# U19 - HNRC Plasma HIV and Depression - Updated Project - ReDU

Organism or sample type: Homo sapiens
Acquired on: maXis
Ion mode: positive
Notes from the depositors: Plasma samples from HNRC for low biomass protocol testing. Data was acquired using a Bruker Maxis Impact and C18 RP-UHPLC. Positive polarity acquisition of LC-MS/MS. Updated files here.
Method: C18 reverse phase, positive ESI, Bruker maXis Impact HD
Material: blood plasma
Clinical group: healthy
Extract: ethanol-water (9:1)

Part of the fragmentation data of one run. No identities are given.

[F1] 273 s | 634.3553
data = {70.066: 9, 86.098: 12, 157.099: 8, 185.093: 5, 275.151: 4, 279.135: 100, 280.138: 10, 303.144: 3, 366.163: 14, 605.343: 6}

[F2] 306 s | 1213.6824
data = {169.135: 7, 310.211: 5, 381.215: 5, 395.229: 6, 439.258: 6, 591.349: 6, 623.341: 4, 819.466: 6, 820.469: 3, 1213.682: 100}

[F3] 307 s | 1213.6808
data = {169.135: 9, 197.131: 4, 381.214: 5, 395.228: 9, 439.259: 6, 563.352: 4, 591.352: 12, 819.466: 10, 820.468: 5, 1213.683: 100}

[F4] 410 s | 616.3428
data = {152.069: 21, 188.092: 22, 313.274: 100, 393.968: 18, 413.981: 23, 437.203: 44, 476.000: 15, 477.991: 33, 532.305: 27, 540.004: 55}

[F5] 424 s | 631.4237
data = {317.179: 35, 318.183: 8, 335.190: 100, 336.193: 18, 337.195: 3, 353.201: 81, 354.204: 15, 355.206: 4, 371.211: 4, 595.404: 3}

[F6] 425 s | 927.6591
data = {317.180: 32, 335.190: 100, 336.194: 18, 353.201: 93, 354.205: 18, 371.211: 14, 595.405: 51, 596.409: 21, 613.415: 25, 631.425: 25}

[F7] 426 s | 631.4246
data = {317.178: 39, 318.182: 5, 335.190: 100, 336.195: 21, 337.198: 2, 353.201: 82, 354.205: 18, 355.204: 3, 371.213: 3, 595.404: 2}

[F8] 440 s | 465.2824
data = {189.163: 7, 269.229: 7, 292.300: 72, 293.301: 27, 310.312: 31, 341.175: 7, 359.193: 11, 365.178: 9, 390.280: 9, 465.281: 100}

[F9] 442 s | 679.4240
data = {341.179: 84, 342.183: 17, 343.198: 8, 359.190: 100, 360.191: 24, 361.204: 26, 362.209: 9, 377.202: 22, 378.205: 4, 379.214: 14}

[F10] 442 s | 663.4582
data = {317.209: 11, 318.215: 5, 325.213: 18, 326.214: 3, 327.229: 4, 343.224: 100, 344.229: 15, 345.242: 18, 367.224: 3, 369.238: 3}

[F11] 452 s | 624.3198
data = {393.971: 3, 455.988: 2, 475.995: 3, 477.990: 5, 540.007: 13, 558.018: 4, 622.029: 100}

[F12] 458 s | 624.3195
data = {393.971: 2, 475.994: 2, 477.989: 4, 540.006: 11, 558.018: 4, 622.029: 100}

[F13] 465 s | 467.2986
data = {89.058: 7, 133.088: 21, 155.013: 4, 283.179: 5, 294.317: 100, 295.318: 20, 312.330: 17, 392.294: 6, 449.316: 4, 467.299: 15}

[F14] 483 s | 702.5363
data = {89.061: 24, 131.070: 16, 133.087: 100, 134.089: 10, 177.113: 12, 439.339: 18, 459.281: 11, 503.317: 27, 644.011: 18, 702.546: 10}

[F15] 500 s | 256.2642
data = {72.044: 4, 88.077: 18, 102.093: 10, 116.107: 6, 149.137: 5, 163.149: 5, 256.263: 100}

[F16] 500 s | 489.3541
data = {105.070: 5, 121.099: 5, 165.132: 5, 171.140: 5, 487.107: 7, 487.340: 12, 489.356: 100}

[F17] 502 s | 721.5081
data = {721.506: 100}

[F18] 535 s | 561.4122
data = {165.089: 3, 283.190: 2, 339.251: 6, 559.131: 100, 559.394: 8, 561.410: 61}

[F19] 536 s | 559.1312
data = {223.062: 6, 225.058: 4, 285.007: 4, 287.008: 5, 299.061: 3, 301.056: 5, 355.075: 2, 357.067: 5, 358.065: 2, 559.132: 100}

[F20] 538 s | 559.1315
data = {223.063: 5, 224.064: 4, 225.057: 7, 226.042: 5, 287.009: 7, 301.057: 6, 339.250: 4, 357.068: 12, 358.070: 5, 559.130: 100}

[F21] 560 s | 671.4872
data = {184.889: 5, 307.193: 4, 359.233: 4, 637.442: 4, 669.460: 10, 671.487: 100}

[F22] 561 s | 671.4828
data = {301.221: 5, 637.435: 15, 639.383: 6, 639.448: 7, 669.459: 13, 671.487: 100}

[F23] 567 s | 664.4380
data = {622.023: 6, 661.433: 8, 664.438: 100}

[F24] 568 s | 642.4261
data = {133.087: 8, 144.077: 6, 153.001: 7, 155.020: 5, 171.014: 7, 359.216: 6, 639.368: 6, 639.455: 12, 640.470: 5, 642.424: 100}

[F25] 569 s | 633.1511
data = {223.065: 5, 224.065: 4, 225.064: 4, 285.014: 3, 301.061: 6, 355.069: 7, 356.071: 4, 357.070: 9, 361.028: 4, 633.150: 100}

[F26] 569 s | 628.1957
data = {223.064: 48, 225.046: 20, 281.053: 15, 285.010: 31, 299.062: 41, 355.070: 100, 356.072: 33, 357.068: 18, 359.029: 29, 371.101: 22}

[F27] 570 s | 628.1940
data = {223.064: 50, 225.044: 18, 281.051: 17, 285.009: 44, 299.062: 45, 355.071: 100, 356.073: 36, 357.069: 21, 359.029: 20, 371.101: 23}

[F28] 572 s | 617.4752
data = {331.955: 17, 337.238: 19, 393.971: 33, 415.971: 19, 455.987: 24, 475.993: 24, 477.990: 38, 540.007: 100, 558.016: 38, 617.473: 92}

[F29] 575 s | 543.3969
data = {184.889: 6, 246.444: 4, 261.146: 10, 543.402: 100}

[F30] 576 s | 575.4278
data = {111.121: 6, 149.131: 5, 161.135: 6, 175.146: 7, 189.162: 7, 261.146: 8, 277.214: 5, 291.233: 6, 295.186: 5, 575.429: 100}

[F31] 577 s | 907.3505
data = {283.021: 10, 627.536: 2, 886.352: 2, 907.349: 100}

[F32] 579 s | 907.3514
data = {283.017: 36, 284.025: 5, 543.394: 7, 627.533: 5, 649.508: 10, 650.515: 7, 741.401: 5, 907.347: 100}

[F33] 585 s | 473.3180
data = {184.893: 7, 249.068: 24, 305.132: 49, 306.135: 8, 361.192: 100, 362.195: 23, 363.199: 5, 417.254: 18, 418.257: 12, 471.326: 5}

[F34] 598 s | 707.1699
data = {223.062: 4, 299.061: 5, 301.061: 4, 355.072: 5, 356.071: 7, 357.068: 9, 358.065: 4, 431.085: 4, 705.528: 5, 707.167: 100}

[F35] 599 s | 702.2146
data = {223.064: 48, 225.044: 16, 285.010: 23, 299.061: 41, 355.070: 100, 356.070: 37, 357.069: 16, 359.028: 40, 371.102: 38, 429.088: 22}

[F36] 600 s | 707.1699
data = {223.065: 5, 299.064: 5, 300.063: 4, 301.061: 5, 355.069: 5, 356.070: 7, 357.069: 10, 361.027: 4, 373.099: 3, 707.169: 100}

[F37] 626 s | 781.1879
data = {223.065: 6, 225.059: 5, 299.064: 8, 301.058: 6, 355.073: 13, 356.072: 9, 357.068: 12, 359.030: 5, 373.096: 5, 781.187: 100}

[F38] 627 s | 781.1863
data = {223.065: 6, 299.062: 11, 301.061: 6, 355.071: 15, 356.073: 11, 357.070: 17, 359.031: 7, 360.028: 7, 361.027: 9, 781.187: 100}

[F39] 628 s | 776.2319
data = {223.065: 30, 281.052: 18, 285.010: 23, 299.062: 35, 355.070: 100, 356.072: 33, 357.068: 23, 359.029: 31, 371.101: 27, 429.090: 25}

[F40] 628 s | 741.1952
data = {167.057: 33, 225.042: 24, 239.095: 41, 281.052: 51, 299.063: 100, 300.063: 31, 355.072: 33, 359.029: 47, 360.028: 23, 415.036: 32}

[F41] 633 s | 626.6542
data = {164.922: 5, 190.901: 10, 355.073: 6, 478.991: 6, 541.011: 18, 542.019: 6, 622.023: 5, 623.031: 100, 624.033: 87, 625.037: 13}

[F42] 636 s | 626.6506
data = {190.903: 7, 355.070: 9, 456.987: 5, 478.994: 6, 541.008: 12, 542.010: 7, 559.017: 5, 623.030: 100, 624.034: 71, 625.033: 9}

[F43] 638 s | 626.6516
data = {190.899: 6, 355.071: 10, 356.077: 5, 476.991: 7, 540.006: 5, 541.006: 18, 542.010: 10, 623.033: 100, 624.036: 95, 625.037: 11}

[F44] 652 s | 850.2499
data = {223.064: 23, 285.011: 14, 299.062: 32, 355.070: 100, 356.072: 41, 357.068: 19, 359.029: 31, 371.101: 40, 372.104: 13, 429.089: 24}

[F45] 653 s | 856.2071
data = {299.064: 20, 355.071: 51, 356.072: 39, 357.067: 49, 358.071: 25, 359.029: 18, 361.023: 23, 371.102: 14, 373.099: 17, 856.206: 100}

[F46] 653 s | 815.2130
data = {221.085: 16, 225.044: 18, 239.095: 42, 285.011: 18, 299.064: 49, 300.062: 18, 355.070: 100, 356.069: 37, 357.069: 26, 359.030: 22}

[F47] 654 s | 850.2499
data = {223.064: 22, 285.010: 17, 299.063: 36, 355.071: 100, 356.072: 33, 357.068: 19, 359.029: 34, 360.030: 13, 371.101: 39, 429.090: 21}

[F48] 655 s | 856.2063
data = {285.010: 27, 299.064: 32, 301.062: 26, 355.072: 71, 356.072: 37, 357.066: 62, 358.069: 56, 359.027: 26, 373.102: 27, 856.208: 100}

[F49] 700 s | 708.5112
data = {439.202: 17, 495.267: 79, 496.270: 17, 551.330: 97, 552.335: 42, 607.391: 100, 608.393: 37, 663.451: 65, 664.461: 37, 665.467: 10}

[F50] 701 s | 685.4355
data = {685.270: 1, 685.435: 100}

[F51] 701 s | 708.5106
data = {439.200: 11, 495.268: 80, 496.271: 22, 551.330: 100, 552.331: 37, 607.391: 89, 608.394: 42, 609.398: 9, 663.452: 78, 664.456: 39}

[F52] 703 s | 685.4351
data = {685.435: 100}

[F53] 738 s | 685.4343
data = {123.040: 5, 137.059: 4, 158.965: 12, 175.038: 4, 176.063: 4, 191.027: 4, 216.925: 7, 226.950: 7, 683.420: 6, 685.435: 100}

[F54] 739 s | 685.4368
data = {90.980: 5, 147.005: 4, 158.964: 5, 205.045: 5, 226.953: 8, 243.939: 6, 251.127: 4, 343.225: 4, 683.640: 6, 685.435: 100}

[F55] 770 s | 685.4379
data = {106.967: 4, 132.987: 6, 147.004: 5, 158.963: 10, 216.917: 5, 226.951: 9, 231.066: 5, 381.234: 4, 683.640: 6, 685.434: 100}

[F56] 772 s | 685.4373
data = {90.979: 6, 123.040: 5, 132.987: 7, 156.994: 5, 158.962: 10, 176.065: 7, 205.043: 5, 216.925: 11, 226.954: 18, 685.435: 100}

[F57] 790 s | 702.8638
data = {90.977: 7, 158.965: 31, 216.923: 3, 226.953: 100, 294.939: 4, 296.867: 4, 362.923: 10}

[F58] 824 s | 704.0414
data = {602.022: 11, 622.045: 5, 644.010: 100, 645.014: 16}

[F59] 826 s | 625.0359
data = {393.970: 3, 455.988: 2, 475.995: 3, 477.990: 5, 540.006: 12, 558.017: 4, 622.029: 100, 623.032: 20}

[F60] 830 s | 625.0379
data = {393.971: 3, 455.988: 2, 475.995: 3, 477.990: 5, 540.007: 12, 558.017: 4, 622.029: 100, 623.032: 18}

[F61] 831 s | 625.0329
data = {393.972: 3, 455.988: 3, 475.995: 2, 477.990: 5, 540.007: 12, 558.017: 4, 622.029: 100, 623.031: 20}
